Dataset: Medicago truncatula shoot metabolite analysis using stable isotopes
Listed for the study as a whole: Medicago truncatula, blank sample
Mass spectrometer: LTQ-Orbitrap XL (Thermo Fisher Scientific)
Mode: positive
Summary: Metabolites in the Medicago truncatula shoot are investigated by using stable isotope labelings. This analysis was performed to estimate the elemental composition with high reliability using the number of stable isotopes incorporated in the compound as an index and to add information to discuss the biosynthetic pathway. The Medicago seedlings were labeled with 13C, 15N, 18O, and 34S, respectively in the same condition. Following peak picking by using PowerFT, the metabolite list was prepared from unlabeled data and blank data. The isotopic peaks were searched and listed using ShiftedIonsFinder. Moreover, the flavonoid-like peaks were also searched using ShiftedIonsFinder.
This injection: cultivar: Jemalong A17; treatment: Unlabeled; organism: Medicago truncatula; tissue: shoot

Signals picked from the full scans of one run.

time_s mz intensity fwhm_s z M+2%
440 342.176 1.2e5 9 - -
440 197.081 1.2e5 19 - -
441 353.156 5.0e5 7 1 -
441 344.134 3.9e5 6 - -
441 416.213 3.5e5 9 1 -
441 386.203 3.0e5 7 1 -
441 430.193 2.4e5 6 - -
441 180.069 2.3e5 10 - -
441 342.140 2.1e5 10 - -
441 162.018 1.9e5 9 - -
441 343.198 1.7e5 15 - -
441 219.134 1.6e5 7 - -
441 212.103 1.0e5 4 - -
441 457.051 1.0e5 9 - -
441 283.140 1.0e5 14 - -
442 195.088 6.8e5 26 - -
442 307.083 3.4e5 28 2 -
442 460.203 3.2e5 7 1 -
442 323.029 2.2e5 17 1 -
442 613.160 1.9e5 26 1 -
442 346.125 1.6e5 15 - -
442 240.072 1.0e5 24 - -
442 124.526 1.0e5 57 - -
442 154.002 9.9e4 8 - -
444 152.071 2.3e5 6 1 -
444 306.998 1.2e5 12 - -
445 381.080 2.0e5 30 1 -
452 365.106 3.8e5 37 1 -
455 171.149 3.9e5 53 1 -
455 155.043 1.1e5 41 - -
457 195.088 6.2e5 7 - -
459 235.013 1.0e5 53 - -
460 235.181 1.6e5 280 1 -
466 195.088 6.4e5 7 - -
470 308.091 5.4e5 36 1 5
470 237.097 1.2e5 38 1 -
471 259.079 1.6e5 47 - -
475 254.124 2.4e5 47 1 -
479 287.197 4.5e5 27 1 -
488 158.118 2.7e5 13 - -
497 158.118 4.3e5 9 - -
503 171.149 3.8e5 26 - -
505 158.118 6.4e5 7 - -
505 218.981 1.6e5 30 - -
505 306.998 1.0e5 20 - -
506 242.124 1.5e5 30 - -
508 225.097 1.0e5 36 1 -
510 217.068 2.3e5 32 - -
510 192.050 1.7e5 26 1 -
512 125.986 2.9e5 75 1 -
514 212.113 2.1e5 41 1 -
520 345.079 1.2e5 34 1 -
522 340.124 4.0e5 34 1 2
524 102.055 2.7e5 29 - -
526 171.149 3.5e5 29 - -
526 211.097 1.9e5 460 - -
527 436.343 2.6e5 120 - -
530 188.971 1.3e5 28 - -
530 160.072 1.2e5 22 - -
542 125.986 3.2e5 29 - -
542 300.129 1.1e5 21 1 -
547 133.061 5.2e5 24 - -
553 125.986 3.3e5 11 - -
553 130.086 3.1e5 26 1 -
553 102.970 1.3e5 91 - -
557 150.058 4.2e5 11 1 -
557 130.098 1.6e5 17 1 -
559 148.976 1.1e5 89 - -
559 329.324 1.0e5 61 - -
561 125.986 3.6e5 11 - -
561 130.965 1.8e5 53 - -
561 133.032 1.1e5 10 - -
563 146.093 6.3e5 7 1 -
563 303.203 1.7e5 7 1 -
563 662.215 1.7e5 24 1 5
565 104.053 1.8e5 7 - -
565 330.140 1.2e5 9 - -
565 287.208 1.2e5 22 1 -
567 308.091 6.4e5 9 1 -
567 293.172 2.4e5 7 - -
567 180.100 2.3e5 7 - -
567 286.150 2.3e5 7 - -
567 269.123 1.7e5 7 - -
567 291.105 1.4e5 7 - -
567 188.092 1.0e5 9 - -
569 254.124 6.2e5 10 1 -
569 259.079 4.4e5 10 1 -
569 237.097 3.0e5 10 1 -
569 275.053 1.1e5 10 - -
571 135.065 1.3e5 10 - -
571 282.155 1.3e5 10 1 -
575 238.075 4.2e5 11 1 -
575 125.986 3.6e5 11 - -
580 171.992 1.2e5 137 - -
580 141.959 9.7e4 192 - -
582 133.061 4.0e5 205 - -
582 125.986 3.6e5 87 - -
589 130.098 3.1e5 11 - -
591 436.343 2.4e5 40 - -
591 266.087 1.4e5 27 1 -
593 283.114 4.1e5 27 1 -
593 288.069 1.4e5 29 1 -
597 130.098 5.4e5 10 1 -
597 112.087 1.5e5 14 1 -
601 146.093 3.9e5 6 - -
603 222.061 2.6e5 23 - -
605 189.124 4.3e5 10 1 -
605 193.035 3.0e5 27 - -
605 175.024 1.3e5 27 - -
607 136.061 4.0e5 7 - -
607 147.096 3.2e5 7 1 -
607 132.113 1.7e5 7 - -
607 284.098 1.3e5 7 - -
607 249.072 1.2e5 7 - -
608 330.140 5.4e5 7 - -
608 356.119 5.1e5 7 - -
608 291.105 4.4e5 5 - -
608 291.130 3.1e5 7 - -
608 137.065 2.7e5 7 1 -
608 403.135 2.6e5 7 - -
608 624.236 2.6e5 5 - -
608 104.053 2.5e5 5 - -
608 335.095 2.1e5 7 - -
608 188.092 2.0e5 9 - -
608 107.070 1.8e5 9 - -
608 339.093 1.7e5 7 - -
608 295.103 1.5e5 7 - -
608 177.040 1.4e5 7 - -
608 361.075 1.4e5 7 - -
608 313.150 1.2e5 5 - -
608 313.113 1.2e5 7 - -
608 607.209 1.0e5 5 - -
610 293.172 4.9e5 5 - -
610 163.060 2.4e5 17 - -
610 135.065 1.9e5 9 - -
610 344.134 1.9e5 5 - -
610 158.120 1.8e5 7 - -
610 154.061 1.8e5 5 - -
610 180.100 1.7e5 7 - -
610 330.073 1.5e5 7 - -
610 224.095 1.5e5 7 - -
610 328.161 1.4e5 7 - -
610 219.087 1.4e5 5 - -
610 314.145 1.2e5 22 1 -
610 275.053 1.2e5 9 - -
610 288.108 1.0e5 5 - -
610 374.166 9.9e4 7 - -
610 343.106 9.9e4 5 - -
610 214.083 9.6e4 5 - -
612 282.155 1.9e5 26 - -
614 238.075 5.4e5 9 1 -
614 299.134 3.1e5 10 1 -
614 312.129 2.4e5 19 1 -
616 321.116 4.6e5 10 1 -
616 205.082 4.1e5 12 - -
616 137.081 1.4e5 10 - -
616 343.198 1.1e5 21 1 -
618 162.076 6.5e5 25 1 -
618 277.069 9.8e4 21 - -
620 239.113 6.9e5 19 1 2
620 261.095 4.9e5 18 1 -
620 124.039 1.6e5 12 - -
622 256.129 2.8e5 19 1 -
622 207.134 2.0e5 26 1 -
622 184.058 1.8e5 16 - -
622 353.156 1.2e5 14 1 -
624 102.055 3.5e5 521 1 -
624 664.117 1.6e5 17 1 -
626 284.171 1.4e5 36 - -
626 443.188 1.1e5 13 1 -
627 409.157 3.0e5 9 1 -
627 289.035 1.7e5 13 1 -
627 206.079 1.3e5 13 - -
627 159.077 1.2e5 13 - -
629 205.087 2.0e5 15 1 99
629 243.038 1.2e5 13 - -
629 447.104 1.1e5 11 - -
636 193.034 4.1e5 9 1 -
638 175.024 1.8e5 14 1 -
638 407.044 1.1e5 11 1 -
638 272.008 1.1e5 22 - -
640 145.513 1.8e5 18 - -
640 276.987 1.8e5 22 1 -
640 423.009 1.6e5 13 1 -
640 230.990 1.4e5 18 1 8
640 212.008 1.4e5 13 - -
642 236.999 1.1e5 18 - -
649 113.133 1.4e5 401 - -
651 283.114 3.6e5 16 1 -
651 222.061 2.3e5 18 - -
651 266.087 1.4e5 16 1 -
651 288.069 1.3e5 18 1 -
654 163.133 1.8e5 480 - -
658 130.050 5.1e5 11 - -
666 130.050 6.3e5 22 1 -
666 184.058 3.6e5 18 1 -
668 391.285 5.8e5 781 1 -
672 145.050 3.1e5 8 - -
674 338.145 1.0e5 20 - -
678 332.123 3.5e5 16 2 -
678 144.542 3.4e5 38 - -
678 501.150 2.7e5 21 1 -
678 247.058 2.0e5 21 1 7
678 436.171 1.6e5 14 2 -
678 518.140 1.1e5 20 1 -
680 228.076 5.2e5 21 2 -
680 254.160 1.9e5 27 1 -
682 145.050 4.1e5 17 - -
684 312.129 3.9e5 13 1 -
686 286.150 2.6e5 30 1 -
686 284.171 1.5e5 17 1 -
686 277.069 1.1e5 15 - -
686 317.085 1.1e5 13 - -
686 269.123 1.0e5 30 1 -
687 346.125 1.4e5 11 - -
687 307.079 1.0e5 26 1 -
689 256.129 3.1e5 11 1 -
689 499.178 1.3e5 9 1 -
689 443.188 1.0e5 9 1 -
689 451.124 9.8e4 15 1 42
691 227.064 6.9e5 16 1 -
691 314.181 2.5e5 20 1 -
691 409.157 2.3e5 11 1 -
691 314.145 1.3e5 15 1 -
691 206.079 1.3e5 15 - -
691 159.077 1.1e5 13 - -
693 205.085 2.4e5 15 1 73
693 205.077 2.3e5 13 - -
693 205.087 1.6e5 13 1 -
693 289.035 1.1e5 13 - -
698 338.145 1.1e5 15 1 -
702 217.130 2.4e5 15 1 -
704 256.139 6.4e5 14 1 -
704 322.107 5.3e5 23 1 5
718 145.050 4.7e5 29 - -
720 371.316 1.3e5 636 - -
722 153.547 5.6e5 12 1 2
722 293.055 4.8e5 25 1 -
722 144.542 4.4e5 10 - -
722 308.019 1.2e5 24 - -
722 299.072 1.1e5 21 - -
724 254.160 2.3e5 19 1 -
726 501.150 6.7e5 15 1 3
726 540.218 3.8e5 10 2 -
726 247.058 3.8e5 13 1 7
726 470.109 3.2e5 13 1 -
726 518.140 3.1e5 15 1 -
726 441.155 2.4e5 13 1 -
726 461.162 2.0e5 13 1 10
726 127.039 1.8e5 21 1 -
726 371.155 1.5e5 11 1 -
726 444.157 1.2e5 11 2 -
726 434.224 1.2e5 11 1 -
726 340.109 1.1e5 13 2 -
726 316.062 1.0e5 13 - -
728 309.027 1.0e5 21 - -
730 317.085 2.7e5 21 - -
732 331.100 2.4e5 10 1 -
732 169.036 1.1e5 8 - -
732 333.116 9.7e4 10 - -
733 326.145 4.9e5 10 1 -
735 308.082 2.7e5 8 - -
735 194.085 1.3e5 12 - -
735 650.215 1.0e5 21 - -
737 269.123 4.7e5 8 1 -
737 107.070 1.4e5 8 - -
739 132.102 2.4e5 6 - -
739 298.150 1.8e5 10 - -
739 449.225 1.7e5 8 - -
739 303.105 1.5e5 10 - -
739 219.134 1.4e5 10 - -
739 652.231 1.1e5 8 - -
739 266.096 1.0e5 12 - -
741 269.161 1.7e5 11 1 -
741 247.093 1.1e5 13 - -
743 283.139 2.7e5 15 1 -
743 249.108 2.6e5 8 1 -
743 173.140 2.4e5 8 - -
743 305.121 2.2e5 21 1 -
743 300.166 2.1e5 19 1 -
743 344.089 1.7e5 8 - -
743 121.086 1.4e5 11 - -
743 416.141 1.1e5 10 - -
745 290.135 2.0e5 8 - -
745 784.273 1.8e5 15 - -
745 142.566 1.2e5 8 - -
745 193.132 1.2e5 9 - -
745 277.086 1.0e5 8 - -
745 189.124 9.8e4 9 - -
747 317.135 1.0e5 5 - -
749 176.056 2.5e5 11 - -
749 782.257 2.0e5 11 1 -
749 175.087 2.0e5 9 1 -
749 139.050 1.5e5 9 - -
749 767.247 1.5e5 15 1 -
751 388.182 5.1e5 17 1 -
751 317.085 4.7e5 9 1 -
751 166.073 4.2e5 7 - -
751 295.103 3.1e5 9 1 -
751 208.064 1.7e5 11 - -
751 393.137 1.6e5 17 - -
751 367.172 1.3e5 17 - -
751 170.081 1.3e5 7 - -
751 354.176 1.2e5 7 - -
751 187.542 1.2e5 7 - -
751 461.139 1.1e5 9 - -
751 367.135 9.6e4 7 - -
753 426.197 5.6e5 7 1 -
753 245.077 3.3e5 7 - -
753 113.035 2.2e5 7 - -
753 266.096 1.3e5 7 - -
753 247.129 1.3e5 9 - -
754 190.071 3.7e5 11 1 -
754 132.104 2.8e5 11 - -
754 269.161 2.2e5 9 - -
754 132.105 1.9e5 9 - -
754 132.098 1.8e5 7 - -
754 342.116 1.8e5 9 1 -
754 321.166 1.6e5 7 - -
754 132.098 1.5e5 7 - -
754 384.223 1.3e5 11 - -
754 132.096 1.2e5 5 - -
754 431.214 1.2e5 19 1 -
754 275.110 1.1e5 9 - -
754 132.107 1.1e5 11 - -
754 253.128 1.0e5 9 - -
754 212.053 1.0e5 9 - -
756 171.149 3.9e5 222 - -
756 382.208 1.4e5 9 - -
756 160.043 1.1e5 9 - -
756 342.140 1.0e5 9 - -
756 319.150 9.7e4 7 - -
758 180.063 3.0e5 9 1 -
758 273.095 2.5e5 9 1 -
758 227.139 1.3e5 19 - -
758 140.071 1.2e5 11 - -
758 267.145 9.6e4 9 - -
760 268.139 2.2e5 20 1 -
760 193.132 2.1e5 9 2 -
760 296.171 1.7e5 11 1 -
760 165.055 1.5e5 14 - -
760 249.054 1.2e5 16 - -
761 332.134 2.1e5 9 1 -
761 346.055 1.3e5 7 - -
763 315.089 4.0e5 9 2 -
763 333.065 2.1e5 9 2 -
763 649.158 1.2e5 9 1 -
765 320.134 2.1e5 10 1 -
765 342.116 1.8e5 9 - -
767 210.038 2.0e5 12 1 -
767 170.045 1.4e5 11 - -
767 205.082 1.3e5 12 - -
768 247.129 1.0e5 9 - -
770 138.091 3.5e5 18 - -
770 239.113 1.3e5 11 - -
770 233.150 1.3e5 9 - -
772 165.055 3.2e5 6 1 -
772 262.038 1.7e5 11 - -
772 136.076 1.0e5 9 - -
774 492.172 2.7e5 7 1 -
774 532.188 1.9e5 25 1 -
774 301.103 1.2e5 7 - -
776 275.076 4.9e5 11 1 -
776 297.058 1.8e5 9 - -
776 195.539 1.1e5 18 2 -
777 132.100 2.2e5 7 - -
777 132.104 1.9e5 13 - -
779 215.066 3.5e5 22 1 -
779 346.161 1.8e5 9 - -
779 232.093 1.1e5 20 - -
783 176.092 3.5e5 11 1 -
783 784.273 1.2e5 14 1 -
783 305.121 1.0e5 14 1 -
785 767.246 1.2e5 16 1 -
785 704.225 9.7e4 22 1 -
786 293.087 7.0e5 9 1 -
786 121.065 6.6e5 9 1 -
786 664.230 3.6e5 34 1 -
786 356.156 2.2e5 7 1 -
786 300.166 2.0e5 11 1 -
786 349.045 2.0e5 9 1 -
786 262.038 1.9e5 9 1 -
786 175.026 1.7e5 9 2 -
786 638.215 1.5e5 7 1 -
786 283.139 1.4e5 13 - -
786 349.053 1.2e5 20 - -
786 448.182 1.2e5 9 - -
786 303.138 1.2e5 18 - -
786 643.170 9.7e4 7 1 -
792 305.087 1.3e5 8 - -
794 237.087 3.5e5 10 1 -
794 451.193 1.8e5 10 1 -
796 666.246 5.6e5 15 1 7
796 649.220 2.3e5 22 1 5
796 166.555 2.1e5 14 2 -
796 671.202 1.8e5 20 1 -
796 337.081 1.4e5 14 - -
798 322.097 2.8e5 16 2 -
798 388.182 2.0e5 12 1 -
798 340.073 1.5e5 14 2 -
